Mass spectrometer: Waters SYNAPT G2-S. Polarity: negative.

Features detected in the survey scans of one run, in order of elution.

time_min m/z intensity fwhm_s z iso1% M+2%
8.10 379.212 3.7e2 30 - - -
8.12 540.331 1.9e3 12 1 25 -
8.12 898.479 1.2e3 12 - - -
8.12 263.092 7.5e2 5 - - -
8.12 405.105 6.8e2 8 - - -
8.12 473.092 6.2e2 10 - - -
8.12 594.277 5.6e2 21 - - -
8.12 902.518 4.6e2 10 - - -
8.12 859.522 4.5e2 13 - - -
8.12 594.237 4.2e2 17 - - -
8.12 992.478 4.2e2 19 - - -
8.12 1006.513 3.7e2 13 - - -
8.14 337.118 2.9e3 10 - - -
8.14 492.278 2.7e3 6 - - -
8.14 513.277 7.6e2 21 - - -
8.14 280.623 6.6e2 17 - - -
8.14 545.313 4.6e2 14 - - -
8.14 337.212 4.3e2 7 - - -
8.14 274.884 4.2e2 11 - - -
8.14 319.191 3.4e2 9 - - -
8.15 297.106 2.7e3 8 - - -
8.15 459.272 2.2e3 3 - - -
8.15 637.295 9.8e2 7 1 38 -
8.15 163.033 8.8e2 10 - - -
8.15 481.163 8.7e2 4 - - -
8.15 562.280 6.4e2 4 - - -
8.15 284.965 4.4e2 5 - - -
8.15 249.153 3.9e2 15 - - -
8.15 884.541 3.5e2 15 - - -
8.17 541.314 3.1e3 4 - - -
8.17 255.160 1.3e3 11 - - -
8.17 586.298 1.2e3 5 - - -
8.17 498.262 8.0e2 7 - - -
8.17 612.328 7.7e2 35 - - -
8.17 697.388 5.8e2 13 - - -
8.17 705.281 5.5e2 5 - - -
8.17 559.280 3.5e2 7 - - -
8.19 435.205 1.1e3 5 - - -
8.19 480.307 8.6e2 13 - - -
8.19 297.613 6.8e2 6 - - -
8.20 291.163 1.5e3 14 - - -
8.20 583.290 1.2e3 5 1 34 -
8.20 599.270 6.0e2 4 - - -
8.20 859.534 4.7e2 11 1 66 -
8.20 946.577 4.2e2 7 - - -
8.22 699.334 3.2e3 4 - - -
8.22 223.134 3.0e3 5 - - -
8.22 338.122 2.9e3 5 - - -
8.22 351.180 7.4e2 7 - - -
8.22 295.137 5.8e2 21 - - -
8.22 925.494 5.4e2 9 - - -
8.22 423.185 4.9e2 5 - - -
8.22 552.308 4.5e2 34 - - -
8.22 397.220 4.0e2 14 - - -
8.24 539.298 2.6e3 4 - - -
8.24 485.289 1.4e3 7 - - -
8.24 351.075 1.0e3 9 - - -
8.24 919.546 5.9e2 24 - - -
8.24 872.544 5.0e2 17 - - -
8.27 489.176 1.6e3 6 - - -
8.27 511.227 9.8e2 7 - - -
8.27 509.256 6.2e2 7 - - -
8.27 285.207 5.7e2 13 - - -
8.27 905.594 4.0e2 5 - - -
8.28 471.260 3.1e3 3 - - -
8.28 478.286 2.6e3 7 - - -
8.28 616.268 2.3e3 4 - - -
8.28 541.263 1.7e3 8 - - -
8.28 904.555 1.4e3 3 - - -
8.28 263.132 1.1e3 20 - - -
8.28 986.523 8.5e2 9 - - -
8.28 686.329 6.6e2 22 - - -
8.28 546.272 6.0e2 12 - - -
8.28 794.528 4.7e2 20 - - -
8.28 635.281 4.1e2 4 - - -
8.28 627.830 4.0e2 46 - - -
8.28 366.198 3.9e2 15 - - -
8.30 329.152 2.8e3 7 1 24 -
8.30 377.199 1.0e3 10 - - -
8.30 543.256 8.6e2 6 - - -
8.30 496.271 8.3e2 7 - - -
8.30 930.590 6.8e2 11 - - -
8.30 319.194 5.6e2 15 - - -
8.30 585.283 4.2e2 5 - - -
8.30 920.551 4.2e2 26 - - -
8.32 313.157 3.5e3 9 1 21 -
8.32 497.293 3.4e3 6 1 43 -
8.32 483.274 7.4e2 7 - - -
8.34 586.298 2.6e3 4 - - -
8.34 112.986 2.4e3 4 - - -
8.34 613.333 1.9e3 5 1 50 -
8.34 685.257 1.3e3 4 - - -
8.34 938.530 7.0e2 5 - - -
8.34 966.466 5.3e2 32 - - -
8.35 473.180 1.8e3 5 - - -
8.35 467.279 1.5e3 6 - - -
8.35 506.293 1.5e3 5 1 50 -
8.35 729.343 1.1e3 5 - - -
8.35 341.189 8.1e2 6 - - -
8.35 553.312 7.7e2 14 - - -
8.35 281.248 6.0e2 58 - - -
8.35 279.614 5.0e2 25 - - -
8.35 421.224 4.8e2 38 - - -
8.35 407.154 4.3e2 53 - - -
8.35 806.565 4.2e2 20 - - -
8.37 555.329 1.2e3 4 - - -
8.37 283.137 1.1e3 11 - - -
8.37 539.159 1.0e3 13 - - -
8.37 584.280 1.0e3 7 - - -
8.37 862.432 5.5e2 16 - - -
8.37 333.209 5.1e2 9 - - -
8.37 623.338 4.9e2 4 - - -
8.37 337.205 4.6e2 8 - - -
8.37 866.589 4.3e2 9 - - -
8.37 529.313 3.5e2 22 - - -
8.39 459.272 3.5e3 4 1 36 -
8.39 525.270 3.4e3 4 - - -
8.39 396.971 2.7e3 6 - - -
8.39 667.257 2.6e3 4 - - -
8.39 507.323 2.4e3 4 - - -
8.39 1178.880 2.0e3 4 - - -
8.39 315.119 1.8e3 6 - - -
8.39 479.270 1.7e3 4 - - -
8.39 603.214 1.3e3 4 - - -
8.39 521.255 1.1e3 7 - - -
8.39 842.504 5.7e2 6 - - -
8.39 867.511 5.0e2 6 - - -
8.39 898.565 4.8e2 8 - - -
8.39 325.185 4.2e2 17 - - -
8.39 842.535 4.0e2 25 - - -
8.40 471.311 2.2e3 6 - - -
8.40 258.085 1.7e3 98 - - -
8.40 418.973 1.5e3 6 - - -
8.40 339.074 1.4e3 8 - - -
8.40 539.298 9.2e2 7 - - -
8.40 358.206 6.4e2 5 - - -
8.40 661.243 6.1e2 4 - - -
8.40 527.257 4.5e2 8 - - -
8.42 149.061 2.3e3 8 - - -
8.42 593.271 2.0e3 6 1 31 -
8.42 445.185 1.7e3 8 - - -
8.42 528.107 1.2e3 8 - - -
8.42 402.231 1.1e3 4 - - -
8.42 715.329 1.0e3 5 - - -
8.42 449.326 1.0e3 7 - - -
8.42 193.086 6.4e2 6 - - -
8.42 447.237 4.9e2 5 - - -
8.45 317.175 1.0e3 27 - - -
8.45 775.533 6.4e2 8 - - -
8.45 596.319 6.1e2 8 - - -
8.45 230.592 5.2e2 59 - - -
8.45 405.138 5.1e2 39 - - -
8.45 892.525 3.9e2 5 - - -
8.45 901.498 3.8e2 9 - - -
8.45 477.282 3.8e2 10 - - -
8.47 629.331 2.2e3 3 - - -
8.47 697.317 8.6e2 5 - - -
8.47 194.906 8.6e2 8 - - -
8.47 261.978 6.2e2 5 - - -
8.47 452.922 4.4e2 8 - - -
8.47 806.577 4.4e2 17 - - -
8.47 249.152 4.4e2 12 - - -
8.47 154.947 4.2e2 9 - - -
8.47 384.935 4.0e2 10 - - -
8.47 966.459 3.9e2 7 - - -
8.48 625.358 1.3e3 4 - - -
8.48 884.538 5.0e2 38 - - -
8.48 814.519 4.3e2 10 - - -
8.48 1062.485 3.9e2 14 - - -
8.48 715.510 3.7e2 12 - - -
8.48 844.543 3.6e2 11 - - -
8.50 567.291 2.5e3 5 - - -
8.50 112.986 2.3e3 14 - - -
8.50 531.293 1.2e3 4 - - -
8.50 316.948 8.2e2 9 - - -
8.50 745.550 5.8e2 32 - - -
8.50 186.065 5.1e2 42 - - -
8.50 967.471 4.7e2 11 - - -
8.50 898.555 4.5e2 11 - - -
8.50 943.475 4.2e2 10 - - -
8.50 815.546 4.0e2 7 - - -
8.50 568.361 4.0e2 8 - - -
8.52 394.886 2.3e3 10 1 25 59
8.52 281.128 2.2e3 5 - - -
8.52 134.007 1.9e3 9 - - -
8.52 699.334 1.6e3 4 - - -
8.52 455.315 1.6e3 3 - - -
8.52 274.885 7.6e2 14 - - -
8.52 354.947 5.8e2 6 - - -
8.52 242.944 5.4e2 20 - - -
8.52 992.483 5.3e2 30 1 98 -
8.52 986.532 4.9e2 14 - - -
8.52 506.325 4.5e2 34 - - -
8.54 307.158 3.0e3 6 - - -
8.54 236.105 2.5e3 3 - - -
8.54 361.163 2.3e3 5 - - -
8.54 221.155 2.0e3 4 - - -
8.54 263.168 1.9e3 18 - - -
8.54 871.547 1.9e3 50 - - -
8.54 497.291 1.3e3 5 - - -
8.54 389.269 8.8e2 5 - - -
8.54 793.530 7.9e2 7 - - -
8.54 920.556 7.5e2 46 - - -
8.54 739.508 6.5e2 28 - - -
8.54 566.342 6.4e2 28 - - -
8.54 994.497 5.9e2 34 - - -
8.54 529.311 5.1e2 13 - - -
8.54 473.326 4.8e2 11 - - -
8.54 1010.464 4.0e2 9 - - -
8.54 268.869 3.4e2 8 - - -
8.54 873.492 3.4e2 8 - - -
8.55 569.271 3.1e3 6 1 32 -
8.55 485.326 3.0e3 4 - - -
8.55 230.090 2.3e3 49 - - -
8.55 765.520 2.1e3 27 - - -
8.55 305.179 1.3e3 12 - - -
8.55 938.531 1.1e3 14 1 53 -
8.55 505.255 7.1e2 10 - - -
8.55 554.316 5.8e2 10 - - -
8.55 892.527 5.2e2 38 1 58 -
8.55 192.584 3.7e2 11 - - -
8.57 334.206 9.4e2 4 - - -
8.57 966.467 7.2e2 39 - - -
8.57 923.584 6.8e2 16 - - -
8.57 860.514 5.5e2 19 - - -
8.57 900.486 5.5e2 8 - - -
8.57 342.873 4.0e2 9 - - -
8.57 600.202 4.0e2 7 - - -
8.59 529.255 1.0e3 4 - - -
8.59 865.572 7.5e2 25 - - -
8.59 206.898 7.3e2 33 - - -
8.59 513.284 6.9e2 5 - - -
8.59 946.573 5.1e2 36 - - -
8.59 1006.519 5.0e2 13 1 77 -
8.59 589.333 4.7e2 33 - - -
8.59 892.465 4.0e2 11 - - -
8.59 820.464 4.0e2 15 - - -
8.59 849.539 3.9e2 10 - - -
8.60 471.310 2.8e3 6 - - -
8.60 663.275 2.2e3 6 1 31 -
8.60 149.061 2.1e3 6 - - -
8.60 307.194 1.7e3 14 1 21 -
8.60 494.293 8.3e2 6 - - -
8.60 280.621 8.0e2 22 - - -
8.60 391.285 7.6e2 7 - - -
8.60 922.565 7.4e2 12 - - -
8.60 775.524 5.6e2 8 - - -
8.60 524.301 5.3e2 10 - - -
8.60 423.192 3.5e2 12 - - -
8.63 311.222 2.0e3 5 - - -
8.63 711.274 1.2e3 7 - - -
8.63 662.328 8.0e2 9 - - -
8.63 621.333 7.9e2 19 - - -
8.63 207.139 6.7e2 19 - - -
8.63 385.171 6.1e2 54 - - -
8.63 483.167 4.7e2 32 - - -
8.63 620.655 4.6e2 10 - - -
8.65 755.260 3.4e3 6 - - -
8.65 823.247 3.1e3 6 1 34 -
8.65 907.422 2.8e3 5 1 43 -
8.65 487.341 2.7e3 3 - - -
8.65 303.233 2.1e3 8 1 20 -
8.65 315.048 1.6e3 5 - - -
8.65 827.190 1.5e3 3 - - -
8.65 677.245 1.4e3 5 - - -
8.65 1022.705 1.2e3 6 1 66 -
8.65 891.235 1.0e3 10 - - -
8.65 405.066 9.6e2 7 - - -
8.65 620.354 6.6e2 6 - - -
8.65 553.280 6.2e2 5 - - -
8.65 703.242 5.7e2 6 - - -
8.65 96.960 4.8e2 12 - - -
8.65 771.225 3.8e2 7 - - -
8.67 517.316 2.9e3 6 - - -
8.67 371.156 9.1e2 43 - - -
8.67 309.170 7.1e2 11 - - -
8.67 389.196 7.0e2 7 - - -
8.67 199.090 6.5e2 62 - - -
8.67 819.515 5.4e2 31 - - -
8.67 557.271 4.4e2 6 - - -
8.67 185.577 4.0e2 9 - - -
8.68 629.331 2.4e3 4 - - -
8.68 463.298 1.7e3 8 - - -
8.68 476.207 1.3e3 4 - - -
8.68 481.256 1.1e3 4 - - -
8.68 433.213 9.2e2 5 - - -
8.68 475.196 6.5e2 5 - - -
8.68 1070.704 4.1e2 7 - - -
8.70 329.134 1.9e3 6 - - -
8.70 564.329 1.4e3 45 - - -
8.70 309.153 1.0e3 27 - - -
8.70 592.265 1.0e3 12 - - -
8.70 928.440 5.0e2 20 - - -
8.70 748.491 3.7e2 14 - - -
8.70 872.466 3.6e2 12 - - -
8.72 339.184 2.3e3 5 1 17 -
8.72 445.295 1.5e3 4 - - -
8.72 918.544 1.4e3 41 1 51 -
8.72 527.295 8.4e2 14 - - -
8.72 437.218 7.9e2 5 - - -
8.72 223.133 6.1e2 6 - - -
8.72 730.314 6.1e2 10 - - -
8.72 540.272 5.7e2 8 - - -
8.72 118.927 4.7e2 30 - - -
8.72 778.564 4.2e2 11 - - -
8.72 597.429 4.0e2 10 - - -
8.72 342.872 3.6e2 8 - - -
8.74 799.387 7.4e2 5 - - -
8.74 387.193 6.2e2 6 - - -
8.74 437.070 5.0e2 10 - - -
8.74 750.520 4.1e2 8 - - -
8.74 842.587 3.6e2 14 - - -
8.74 600.202 3.4e2 6 - - -
8.75 365.140 1.9e3 11 1 23 -
8.75 1054.708 6.2e2 9 1 78 -
8.75 447.310 5.1e2 23 - - -
8.75 855.408 4.3e2 13 - - -
8.77 363.180 2.0e3 5 - - -
8.77 233.155 2.0e3 7 - - -
8.77 205.160 1.7e3 7 - - -
8.77 552.307 5.7e2 37 - - -
8.77 565.332 5.0e2 39 - - -
8.77 593.273 4.0e2 9 - - -
8.79 503.278 1.9e3 5 - - -
8.79 446.967 1.0e3 5 - - -
8.79 241.072 9.9e2 70 - - -
8.79 872.553 8.6e2 13 - - -
8.79 951.519 8.6e2 15 - - -
8.79 815.380 8.0e2 14 - - -
8.79 186.065 5.2e2 21 - - -
8.79 872.496 5.1e2 5 - - -
8.79 849.544 4.3e2 10 - - -
8.79 568.359 4.1e2 16 - - -
8.79 903.496 3.8e2 9 - - -
8.82 383.209 1.8e3 6 - - -
8.82 857.510 1.7e3 56 - - -
8.82 452.278 1.5e3 14 - - -
8.82 774.525 1.5e3 34 - - -
8.82 832.499 1.0e3 29 - - -
8.82 562.314 8.8e2 10 - - -
8.82 944.560 5.5e2 38 - - -
8.82 1010.458 4.5e2 9 - - -
8.82 840.572 4.5e2 13 - - -
8.82 799.376 4.3e2 9 - - -
8.83 898.483 1.8e3 63 - - -
8.83 583.287 1.1e3 8 - - -
8.83 379.211 8.4e2 18 - - -
8.83 504.308 7.7e2 49 - - -
8.83 797.367 7.0e2 18 1 44 -
8.83 256.846 6.3e2 16 - - -
8.83 994.504 5.1e2 13 - - -
8.83 944.479 4.9e2 12 - - -
8.83 715.509 4.6e2 6 - - -
8.83 967.470 4.2e2 13 - - -
8.85 747.563 2.0e3 73 1 48 -
8.85 650.366 1.3e3 5 - - -
8.85 192.082 1.2e3 84 - - -
8.85 715.365 7.8e2 5 - - -
8.85 662.333 6.9e2 5 - - -
8.85 687.333 4.3e2 5 - - -
8.85 903.425 4.2e2 28 - - -
8.87 647.378 2.6e3 6 - - -
8.87 689.289 2.6e3 6 1 30 -
8.87 449.326 1.6e3 8 - - -
8.87 471.346 1.2e3 4 - - -
8.87 860.535 9.8e2 18 - - -
8.87 363.163 9.7e2 5 - - -
8.87 427.237 8.7e2 4 - - -
8.87 990.473 5.2e2 32 - - -
8.88 623.258 1.6e3 5 - - -
8.88 335.186 8.8e2 8 - - -
8.88 572.336 6.4e2 29 - - -
8.88 995.502 5.4e2 28 - - -
8.88 481.311 4.1e2 12 - - -
8.90 279.232 2.0e3 8 - - -
8.90 481.145 1.3e3 10 - - -
8.90 575.259 1.2e3 7 - - -
8.90 904.586 9.6e2 18 - - -
8.90 234.064 9.5e2 72 - - -
8.90 857.598 8.7e2 70 - - -
8.90 422.235 8.4e2 6 - - -
8.90 1110.766 7.8e2 18 1 69 -
8.90 549.132 5.4e2 4 - - -
8.90 819.545 5.1e2 11 - - -
8.90 791.486 4.2e2 7 - - -
8.90 471.262 4.2e2 5 - - -
8.92 377.109 2.5e3 15 1 38 -
8.92 1060.756 1.1e3 15 1 67 -
8.92 645.345 6.7e2 5 - - -
8.92 1102.727 6.3e2 13 - - -
8.92 813.365 5.8e2 16 - - -
8.92 1040.695 5.5e2 8 - - -
8.92 921.478 4.9e2 7 - - -
8.94 1086.771 2.2e3 11 1 85 46
8.94 699.335 1.4e3 4 - - -
8.94 362.161 1.3e3 14 - - -
8.94 377.161 1.1e3 4 - - -
8.94 389.196 1.0e3 18 - - -
8.94 609.346 9.5e2 4 - - -
8.94 865.576 8.3e2 29 - - -
